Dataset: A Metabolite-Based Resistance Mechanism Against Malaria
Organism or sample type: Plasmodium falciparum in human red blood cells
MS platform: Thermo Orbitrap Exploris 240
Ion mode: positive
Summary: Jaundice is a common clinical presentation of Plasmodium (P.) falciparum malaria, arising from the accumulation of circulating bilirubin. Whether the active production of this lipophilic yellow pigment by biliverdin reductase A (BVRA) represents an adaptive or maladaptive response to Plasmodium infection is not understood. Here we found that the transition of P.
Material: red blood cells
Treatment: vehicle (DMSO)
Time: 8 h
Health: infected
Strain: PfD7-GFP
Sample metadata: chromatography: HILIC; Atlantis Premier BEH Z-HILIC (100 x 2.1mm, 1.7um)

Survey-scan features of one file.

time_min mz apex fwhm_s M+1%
1.54 68.687 2.2e5 5 -
1.54 424.363 1.5e5 234 31
1.54 617.206 1.3e5 4 -
1.54 452.394 1.3e5 33 33
1.54 556.441 1.1e5 26 -
1.54 570.457 9.4e4 56 -
1.54 779.133 9.4e4 6 -
1.54 166.086 8.2e4 10 -
1.54 617.222 7.8e4 15 -
1.54 698.142 7.5e4 8 -
1.54 223.943 7.3e4 7 -
1.54 614.483 7.1e4 39 -
1.55 669.179 4.7e5 7 31
1.55 450.321 3.5e5 4 -
1.55 661.174 3.1e5 5 39
1.55 227.212 2.7e5 4 -
1.55 617.146 2.6e5 6 -
1.55 675.212 2.2e5 11 -
1.55 438.378 2.0e5 223 43
1.55 154.045 2.0e5 10 -
1.55 562.342 1.8e5 4 -
1.55 803.297 1.7e5 7 66
1.55 686.169 1.6e5 16 -
1.55 655.207 1.2e5 11 -
1.55 650.394 1.0e5 6 57
1.55 420.331 1.0e5 15 -
1.55 606.369 9.0e4 7 -
1.55 154.043 8.9e4 6 -
1.55 316.211 7.7e4 7 -
1.55 154.296 7.5e4 6 -
1.55 705.243 7.3e4 10 -
1.55 68.354 7.2e4 7 -
1.57 173.078 3.8e5 6 -
1.57 697.188 3.4e5 5 28
1.57 168.123 3.1e5 5 -
1.57 379.149 3.1e5 4 -
1.57 260.185 3.0e5 4 -
1.57 120.048 2.9e5 5 -
1.57 139.123 2.8e5 4 -
1.57 243.207 2.7e5 5 -
1.57 77.244 2.7e5 5 -
1.57 508.375 2.0e5 3 -
1.57 301.957 1.8e5 3 -
1.57 116.070 1.4e5 102 -
1.57 660.213 1.3e5 18 66
1.57 628.381 1.2e5 5 -
1.57 62.018 8.6e4 6 -
1.57 210.111 7.0e4 6 -
1.58 480.344 5.3e5 4 33
1.58 616.209 4.0e5 13 -
1.58 487.352 3.3e5 4 -
1.58 128.143 2.2e5 3 -
1.58 485.287 1.8e5 3 -
1.58 483.363 1.3e5 3 -
1.58 68.575 1.1e5 6 -
1.58 672.408 1.1e5 6 -
1.58 584.355 9.6e4 7 -
1.58 660.166 7.5e4 18 -
1.60 178.122 5.1e5 4 -
1.60 720.234 1.4e5 15 53
1.60 674.217 7.4e4 8 -
1.61 706.219 2.4e5 10 43
1.61 146.117 1.5e5 4 -
1.61 682.168 9.6e4 18 -
1.61 676.215 7.4e4 17 -
1.63 146.154 1.9e5 6 -
1.63 616.219 1.9e5 24 -
1.63 617.205 1.5e5 7 -
1.63 244.190 7.6e4 18 -
1.64 651.145 3.2e5 55 45
1.64 84.081 1.7e5 191 -
1.64 690.109 1.3e5 56 -
1.64 674.134 1.2e5 47 -
1.64 298.274 7.8e4 10 -
1.64 706.145 6.9e4 38 41
1.66 217.154 2.2e5 4 -
1.67 302.207 1.8e5 6 -
1.67 334.222 1.4e5 6 -
1.67 121.039 1.3e5 5 -
1.67 183.076 8.8e4 5 -
1.67 223.107 8.7e4 5 -
1.69 132.102 2.7e5 22 -
1.69 145.032 7.8e4 5 -
1.71 163.042 4.7e5 5 8
1.71 76.039 3.3e5 25 -
1.71 321.062 2.3e5 4 -
1.71 337.036 1.2e5 4 -
1.71 343.118 9.5e4 4 -
1.71 344.138 8.5e4 5 -
1.72 835.286 2.3e5 7 51
1.74 80.025 3.5e5 6 -
1.75 195.122 4.0e5 8 -
1.75 102.128 3.5e5 7 -
1.75 402.233 6.9e4 12 -
1.77 88.112 7.5e4 7 -
1.77 466.316 7.1e4 11 -
1.80 616.208 2.4e5 5 -
1.80 102.128 2.4e5 47 -
1.80 203.139 1.2e5 7 -
1.81 212.072 2.3e5 16 -
1.81 194.117 1.9e5 18 -
1.83 132.102 2.5e5 23 10
1.83 781.239 9.4e4 11 41
1.83 169.062 7.9e4 13 -
1.83 200.091 7.8e4 7 -
1.83 122.073 6.8e4 7 -
1.84 118.122 1.2e5 7 -
1.84 190.047 1.0e5 13 -
1.86 358.207 1.2e5 9 -
1.88 168.061 1.4e5 13 -
1.88 168.062 1.2e5 8 -
1.89 171.149 3.2e5 54 -
1.89 122.073 1.8e5 7 -
1.89 184.097 1.2e5 12 -
1.94 168.068 2.4e5 7 -
1.94 114.066 2.3e5 62 -
1.94 791.242 1.1e5 7 41
1.94 159.047 1.1e5 7 -
1.95 616.209 1.8e5 21 -
1.98 258.170 1.7e5 8 12
1.98 266.138 1.6e5 10 -
2.02 314.181 1.8e5 12 13
2.03 160.108 8.9e4 7 -
2.05 172.133 2.3e5 20 -
2.06 194.117 1.9e5 4 -
2.08 653.140 8.2e4 28 34
2.08 267.145 6.9e4 10 -
2.09 244.154 1.7e5 13 12
2.11 302.196 5.3e5 9 17
2.11 97.076 2.7e5 9 -
2.11 353.047 1.2e5 8 27
2.12 76.039 3.0e5 5 -
2.12 692.184 1.4e5 6 38
2.14 171.149 3.1e5 7 -
2.14 130.086 2.4e5 11 7
2.14 100.112 1.6e5 89 -
2.22 136.062 3.3e5 5 -
2.23 152.070 3.0e5 11 9
2.25 83.060 2.6e5 10 -
2.25 120.065 6.9e4 11 -
2.26 275.110 9.3e4 15 -
2.26 246.097 6.9e4 9 -
2.28 331.161 1.4e5 12 18
2.28 298.186 9.6e4 20 -
2.29 170.084 1.2e5 5 -
2.31 130.159 2.5e5 10 -
2.34 347.123 2.3e5 12 18
2.34 194.117 2.0e5 21 -
2.34 377.145 1.6e5 12 23
2.35 364.342 7.3e4 119 -
2.37 139.050 2.3e5 7 -
2.42 130.159 2.4e5 5 -
2.42 375.321 9.7e4 56 -
2.43 195.122 4.5e5 107 -
2.43 171.149 3.0e5 43 -
2.43 190.089 1.2e5 21 -
2.45 616.207 1.1e5 34 -
2.48 83.060 2.7e5 13 6
2.48 200.085 1.5e5 9 13
2.48 208.133 7.2e4 17 -
2.49 138.049 5.0e5 4 -
2.49 182.103 4.4e5 4 -
2.49 194.117 1.8e5 7 -
2.51 134.117 3.7e5 5 -
2.51 268.104 1.3e5 21 -
2.52 181.009 7.3e4 9 -
2.54 119.126 2.2e5 7 -
2.54 728.189 1.5e5 27 54
2.55 311.040 7.2e4 15 -
2.57 138.043 4.7e5 6 8
2.58 182.103 5.0e5 6 12
2.58 195.099 1.5e5 15 -
2.61 83.060 2.9e5 6 -
2.61 137.053 8.0e4 9 -
2.63 258.953 8.3e4 12 -
2.65 138.043 5.5e5 9 -
2.65 76.039 3.5e5 33 -
2.65 130.159 2.4e5 13 -
2.65 123.055 1.9e5 11 10
2.65 158.154 1.7e5 17 -
2.66 307.122 1.9e5 15 16
2.66 680.479 1.4e5 38 -
2.68 90.055 1.8e5 69 -
2.69 663.453 8.0e4 36 -
2.71 135.121 2.1e5 11 -
2.71 86.096 1.1e5 39 -
2.72 276.101 2.3e5 18 -
2.72 137.050 1.6e5 11 -
2.72 226.101 1.4e5 18 -
2.72 337.133 1.4e5 18 -
2.72 209.102 1.3e5 17 -
2.72 118.061 8.2e4 14 -
2.72 681.482 7.7e4 35 -
2.74 234.151 6.8e4 15 -
2.77 132.102 2.4e5 48 9
2.77 232.135 1.2e5 11 -
2.78 94.065 1.6e5 14 -
2.78 166.072 7.1e4 13 -
2.81 651.145 3.9e5 19 43
2.83 308.132 3.5e5 7 10
